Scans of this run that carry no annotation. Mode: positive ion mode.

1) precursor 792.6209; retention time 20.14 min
main peaks: 264.251,478.303,612.553,630.583. other peaks: 614.601,651.585,734.566,756.549,774.671.

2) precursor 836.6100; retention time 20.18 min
main peaks: 184.059. other peaks: 184.997,186.014,478.261,580.275.

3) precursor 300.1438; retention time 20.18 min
main peaks: 199.025,264.215,282.239,283.285. other peaks: 168.013,184.138,186.084,239.144,240.141,242.232,244.989,268.281,273.135.

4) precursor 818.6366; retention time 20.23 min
main peaks: 504.295,760.522. other peaks: 478.359,758.443,759.467,782.543,783.618,800.600.

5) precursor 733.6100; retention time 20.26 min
main peaks: 184.013,185.008. other peaks: 186.027,715.541.

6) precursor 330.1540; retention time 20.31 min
main peaks: 186.058,330.155. other peaks: 145.104,258.097.

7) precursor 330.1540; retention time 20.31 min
main peaks: 186.134,207.131,270.232. other peaks: 141.105,145.044,173.221,194.230,220.250,252.987,255.298,258.143,262.190,269.251,288.253,311.120,313.383.

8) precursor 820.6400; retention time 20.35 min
main peaks: 184.101,478.399,504.329,761.589,762.634,782.571. other peaks: 505.367,506.468,651.591,783.738,784.788,802.825,803.649.

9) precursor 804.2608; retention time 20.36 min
main peaks: 755.178. other peaks: 237.013,754.500.

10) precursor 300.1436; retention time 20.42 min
main peaks: 168.173,255.298,282.324,283.209. other peaks: 147.152,237.147,239.201,240.244,242.164.

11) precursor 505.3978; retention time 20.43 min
main peaks: 93.982,127.024,179.095,230.045,259.221,326.056,384.821,443.433,446.275,495.506,495.575.

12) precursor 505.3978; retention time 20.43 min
main peaks: 445.259,446.214,447.145,487.566,488.352,496.927. other peaks: 253.026,282.154,282.947,331.106,343.036,384.288,387.377,447.771,463.694,472.355,474.365,475.821.

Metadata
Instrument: LTQ Velos ETD
Method: LC-MS/MS lipidomics, positive mode
Run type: pooled QC
Dataset: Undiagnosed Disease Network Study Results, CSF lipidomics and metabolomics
